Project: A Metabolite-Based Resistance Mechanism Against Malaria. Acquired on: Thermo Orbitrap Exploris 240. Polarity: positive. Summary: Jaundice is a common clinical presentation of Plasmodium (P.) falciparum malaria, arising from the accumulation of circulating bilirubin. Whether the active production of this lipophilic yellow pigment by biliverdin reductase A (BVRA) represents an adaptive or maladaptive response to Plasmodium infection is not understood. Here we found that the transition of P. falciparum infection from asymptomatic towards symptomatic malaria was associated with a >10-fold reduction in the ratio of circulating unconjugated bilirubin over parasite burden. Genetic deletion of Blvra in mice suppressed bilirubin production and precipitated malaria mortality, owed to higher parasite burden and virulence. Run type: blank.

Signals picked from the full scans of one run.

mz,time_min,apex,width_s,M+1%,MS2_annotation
74.096,0.03,5.4e6,3,-,
74.096,0.06,2.3e6,8,-,
194.117,0.06,1.9e5,4,-,
74.096,0.18,9.9e5,6,-,
194.117,0.18,2.0e5,47,-,
74.096,0.36,1.3e6,11,-,
60.044,0.38,6.1e5,10,-,
74.096,0.70,1.5e6,23,-,
776.231,0.70,1.3e5,4,-,
708.510,0.72,1.8e6,6,47,
680.479,0.72,7.3e5,6,43,
554.175,0.72,4.3e5,5,39,
663.452,0.72,3.7e5,6,46,
628.194,0.72,3.6e5,4,51,
702.212,0.72,2.3e5,5,55,
721.505,0.72,1.5e5,6,42,
371.101,0.72,1.4e5,5,17,
707.490,0.72,1.4e5,6,-,
647.458,0.73,1.0e6,5,41,
463.130,0.73,1.4e5,4,25,
750.406,0.73,1.3e5,5,44,
480.156,0.73,1.1e5,4,31,
350.326,0.75,7.0e5,5,21,
394.352,0.75,3.1e5,6,22,
424.362,0.75,2.7e5,6,27,
380.336,0.75,2.6e5,6,27,
468.388,0.75,2.0e5,6,25,
333.299,0.75,1.9e5,5,-,
378.357,0.75,1.7e5,4,-,
556.441,0.75,1.3e5,6,34,
319.284,0.75,1.2e5,6,-,
532.383,0.75,1.1e5,4,-,
600.467,0.75,1.1e5,6,39,
352.305,0.75,9.3e4,6,-,
332.279,0.76,1.6e6,5,19,C18H38NO4+
360.310,0.76,7.4e5,5,22,
60.044,0.76,6.9e5,24,-,
191.179,0.76,4.9e5,5,17,C14H23+
486.264,0.76,3.3e5,6,37,
336.310,0.76,3.1e5,6,18,
